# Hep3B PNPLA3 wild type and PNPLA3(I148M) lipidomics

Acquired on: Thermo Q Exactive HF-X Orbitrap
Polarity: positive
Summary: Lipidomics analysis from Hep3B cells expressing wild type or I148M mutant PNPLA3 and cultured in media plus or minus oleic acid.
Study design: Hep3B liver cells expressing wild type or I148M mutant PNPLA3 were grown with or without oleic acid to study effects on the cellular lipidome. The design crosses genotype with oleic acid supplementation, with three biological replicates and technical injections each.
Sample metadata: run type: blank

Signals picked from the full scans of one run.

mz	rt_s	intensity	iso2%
1136.253	732	2.8e5	-
469.392	732	2.6e5	-
705.132	733	6.7e5	74
695.644	733	6.5e5	-
698.217	733	6.2e5	-
699.220	733	5.0e5	-
419.085	733	4.6e5	-
416.128	733	3.6e5	-
261.110	733	2.5e5	-
281.142	733	2.0e5	-
415.127	734	7.7e5	-
214.189	734	7.6e5	-
683.881	734	6.3e5	-
684.542	734	5.6e5	-
685.093	734	4.8e5	-
985.237	734	4.8e5	-
743.678	734	4.0e5	-
743.641	734	3.9e5	-
221.087	734	3.9e5	-
425.215	734	3.7e5	-
700.216	734	3.7e5	-
685.546	734	3.3e5	-
685.872	734	3.2e5	-
668.175	734	2.4e5	-
345.067	734	2.3e5	-
1044.204	735	7.2e5	70
522.508	735	5.1e5	-
221.081	735	3.9e5	-
791.592	735	3.9e5	-
261.131	735	3.2e5	-
302.794	735	2.9e5	-
725.516	735	2.7e5	-
233.078	735	2.7e5	-
281.046	735	2.6e5	-
461.041	735	2.2e5	-
759.714	736	4.3e5	-
742.228	736	4.2e5	-
491.145	736	3.5e5	-
740.576	736	3.2e5	-
413.266	736	3.0e5	-
230.248	736	2.8e5	-
262.238	736	2.1e5	-
393.297	737	2.4e5	-
215.125	738	4.7e5	-
981.858	738	3.6e5	-
745.697	738	2.3e5	-
269.247	738	1.8e5	-
328.284	739	1.7e5	-
288.253	739	1.5e5	-
721.507	739	1.4e5	-
371.101	740	3.3e5	-
679.635	740	2.9e5	-
517.256	740	2.6e5	-
853.226	740	2.4e5	-
701.410	740	1.9e5	-
578.515	740	1.8e5	-
762.557	740	1.7e5	-
855.225	740	1.6e5	-
341.305	740	1.5e5	-
758.676	741	2.0e5	-
908.239	744	2.6e5	-
910.237	745	2.2e5	-
735.637	748	6.2e5	16
695.645	749	4.3e5	-
276.119	749	2.3e5	-
564.359	749	1.4e5	-
800.724	750	1.8e5	-
693.687	752	5.7e5	-
596.526	752	1.7e5	-
982.258	759	3.2e5	-
576.556	760	2.0e5	-
1135.255	760	7.6e5	60
1134.254	760	6.4e5	-
1162.268	760	2.1e5	51
213.110	760	2.1e5	-
534.544	762	1.5e5	-
551.240	763	1.9e5	-
760.669	763	1.5e5	-
1146.126	763	1.5e5	69
343.173	764	2.9e5	-
1012.254	764	2.9e5	74
1011.248	764	2.4e5	-
350.266	764	1.7e5	-
991.189	765	1.7e5	-
1006.165	765	1.6e5	-
1194.220	766	2.1e5	104
732.660	766	2.0e5	-
228.232	766	1.4e5	-
553.369	767	4.1e5	-
516.416	767	2.3e5	-
559.450	767	2.1e5	-
560.471	767	1.7e5	-
1027.293	768	2.4e5	73
710.694	768	1.5e5	-
864.625	768	1.5e5	-
1297.144	769	7.1e5	83
1296.143	769	5.1e5	-
758.676	770	2.0e5	-
1324.157	770	1.8e5	92
727.670	772	2.5e5	-
